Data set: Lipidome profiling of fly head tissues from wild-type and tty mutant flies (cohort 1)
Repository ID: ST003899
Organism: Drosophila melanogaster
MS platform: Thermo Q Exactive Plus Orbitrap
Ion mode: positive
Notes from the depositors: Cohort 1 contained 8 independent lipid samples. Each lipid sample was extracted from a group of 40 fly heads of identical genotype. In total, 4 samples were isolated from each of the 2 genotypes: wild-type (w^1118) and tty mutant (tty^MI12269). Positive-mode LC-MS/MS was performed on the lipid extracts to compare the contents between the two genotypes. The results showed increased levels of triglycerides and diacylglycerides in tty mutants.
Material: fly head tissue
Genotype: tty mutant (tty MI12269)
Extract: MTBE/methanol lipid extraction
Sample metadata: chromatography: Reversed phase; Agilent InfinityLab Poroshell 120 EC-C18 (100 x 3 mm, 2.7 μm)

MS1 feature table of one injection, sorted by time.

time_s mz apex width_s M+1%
963 896.770 4.5e5 10 -
963 821.487 2.4e5 12 65
963 523.463 1.4e5 12 -
963 820.001 1.3e5 6 -
963 777.696 3.7e5 6 -
963 825.755 1.8e5 7 -
963 549.452 1.7e5 9 -
964 731.577 1.3e5 6 -
964 575.467 1.3e5 7 -
965 803.711 2.6e5 9 -
966 576.507 3.0e5 12 -
966 812.751 2.1e5 9 -
966 311.258 1.1e5 15 -
967 850.766 6.8e5 10 -
968 827.698 1.8e5 5 -
968 574.491 1.7e5 4 -
968 304.248 1.6e5 18 -
969 610.184 1.4e5 7 -
969 601.519 1.1e5 6 -
970 575.467 1.3e5 6 -
970 803.710 2.8e5 4 -
970 812.657 2.4e5 5 -
970 750.661 1.8e5 11 -
970 785.734 1.6e5 9 -
970 591.947 1.4e5 8 -
970 685.202 1.1e5 5 -
970 537.488 1.1e5 5 -
970 579.514 1.0e5 3 -
971 813.694 2.4e5 9 -
971 742.538 1.8e5 6 -
971 719.691 1.5e5 6 -
971 392.287 1.4e5 21 -
971 509.456 1.4e5 7 -
972 929.835 2.3e5 7 -
972 727.665 1.9e5 6 -
972 549.478 1.1e5 6 -
972 742.683 5.8e5 11 -
972 851.708 5.5e5 10 82
972 380.339 4.7e5 7 -
972 901.801 2.2e5 8 -
972 814.696 2.0e5 5 -
972 563.503 1.8e5 9 -
972 877.725 1.8e5 8 -
972 593.529 1.8e5 6 -
972 563.916 1.8e5 25 -
972 529.440 1.6e5 9 -
972 776.677 1.6e5 5 -
973 839.708 2.7e5 6 -
974 383.204 1.4e5 14 -
974 884.771 4.1e5 8 -
974 430.259 3.2e5 15 -
974 393.315 2.2e5 6 -
974 719.541 1.5e5 2 -
974 506.421 1.5e5 9 -
974 549.451 1.3e5 2 -
975 982.880 1.6e5 5 -
975 524.476 2.9e5 6 -
975 731.577 2.6e5 3 -
975 707.597 1.2e5 8 -
976 913.892 3.0e5 11 -
976 758.569 1.6e5 3 -
976 599.503 1.2e5 15 -
976 743.686 1.1e5 3 -
976 868.824 3.2e5 7 -
976 926.802 2.2e5 11 92
976 853.766 1.3e5 6 -
976 577.486 1.3e5 6 -
977 515.424 1.8e5 18 -
977 896.845 1.5e5 6 -
977 801.695 1.3e5 4 -
977 315.122 1.0e5 4 -
977 473.440 1.0e5 9 -
977 629.217 7.9e4 4 -
977 914.894 2.7e5 9 -
977 450.333 9.3e4 7 -
978 360.180 9.0e4 8 -
978 805.728 4.3e5 3 -
978 899.877 2.2e5 12 -
978 822.002 1.7e5 11 -
979 501.408 1.4e5 18 -
980 831.744 2.3e5 3 -
980 823.004 1.5e5 10 -
980 577.478 1.7e5 4 -
980 764.749 1.3e5 9 -
980 549.460 1.2e5 10 -
980 745.558 1.1e5 5 -
981 500.371 2.9e5 15 -
981 552.507 1.2e5 10 -
981 684.203 1.1e5 11 -
981 589.947 9.0e4 3 -
982 535.884 1.1e5 4 -
982 549.444 1.1e5 8 -
982 306.264 7.4e4 6 -
982 758.221 1.1e5 8 -
983 575.503 6.9e5 19 -
983 855.731 2.0e5 14 -
983 847.982 1.5e5 12 -
983 849.551 1.1e5 9 -
983 879.784 1.1e5 10 -
983 853.786 2.0e5 12 -
984 486.356 1.9e5 4 -
984 313.274 1.2e5 7 -
985 831.726 9.0e4 5 -
986 318.191 9.2e4 3 -
986 610.184 1.9e5 7 -
986 529.440 1.4e5 19 -
987 591.535 8.6e4 4 -
987 737.648 1.3e5 13 -
987 307.248 1.3e5 17 -
987 599.503 1.2e5 6 -
988 758.222 1.0e5 9 -
988 812.761 4.7e5 14 -
988 563.504 2.3e5 10 50
988 746.569 1.5e5 6 -
988 832.242 9.1e4 7 -
989 984.896 4.2e5 10 -
989 308.279 1.3e5 6 -
989 564.989 1.1e5 14 -
989 764.574 1.0e5 9 -
989 577.476 1.0e5 6 -
989 601.519 1.4e5 7 -
989 589.948 1.2e5 9 -
989 957.867 1.1e5 6 -
989 765.753 1.1e5 7 -
989 447.347 1.0e5 8 -
990 970.879 3.5e5 8 92
990 573.488 9.6e4 10 -
990 395.367 9.6e4 11 -
990 747.723 3.5e5 10 40
990 841.726 3.0e5 8 68
990 745.557 1.9e5 6 -
990 450.333 1.3e5 9 -
990 743.686 1.1e5 4 -
990 640.594 1.1e5 5 -
990 717.526 1.1e5 6 -
990 771.718 9.2e4 5 -
991 621.560 6.8e5 8 47
991 791.695 5.6e5 7 -
991 879.740 4.7e5 8 80
991 779.695 3.6e5 10 -
991 662.587 2.6e5 9 52
991 985.899 2.6e5 10 -
991 928.833 2.5e5 7 66
991 867.740 2.4e5 6 78
991 762.661 1.9e5 13 46
991 764.749 1.4e5 10 -
991 890.853 1.3e5 5 -
991 460.363 1.1e5 6 -
991 624.571 9.5e4 6 -
991 780.744 3.8e5 7 53
991 329.005 1.6e5 3 -
991 759.574 1.2e5 5 -
991 729.562 1.1e5 10 -
991 388.342 1.0e5 8 -
992 806.759 5.8e5 10 79
992 634.564 1.7e5 10 -
992 430.888 1.7e5 5 -
992 830.724 1.1e5 13 -
992 831.729 9.5e4 7 -
992 913.804 9.2e4 4 -
992 339.345 1.1e5 5 -
992 366.264 9.3e4 4 -
992 397.383 7.6e4 5 -
993 832.776 6.3e5 12 -
993 770.715 3.5e5 13 -
993 727.664 1.7e5 12 -
993 607.545 1.4e5 9 -
993 926.816 1.2e5 4 -
993 800.683 1.1e5 5 -
993 555.890 7.4e4 4 -
993 651.590 6.7e5 8 -
993 910.871 2.6e5 8 -
993 577.485 1.3e5 7 -
993 942.848 8.6e4 4 -
993 306.264 8.1e4 4 -
994 552.507 1.7e5 11 -
994 896.854 1.7e5 9 -
994 826.699 1.0e5 7 -
994 650.005 9.7e4 18 -
994 633.561 3.8e5 8 -
994 381.342 2.5e5 12 -
994 621.974 1.2e5 25 -
994 725.649 9.8e4 5 -
994 318.191 9.7e4 10 -
995 664.603 7.5e5 15 -
995 833.780 3.4e5 11 -
996 856.744 6.9e5 15 39
996 536.958 9.6e4 10 -
996 647.576 3.0e5 15 -
996 432.885 1.2e5 10 -
996 479.392 1.0e5 22 -
997 665.606 4.4e5 13 20
997 938.892 2.2e5 11 -
997 833.760 1.6e5 12 -
997 924.877 1.3e5 10 -
997 577.490 1.3e5 10 -
997 849.998 1.3e5 11 -
997 685.617 1.1e5 14 -
997 758.223 8.3e4 3 -
997 534.887 7.8e4 4 -
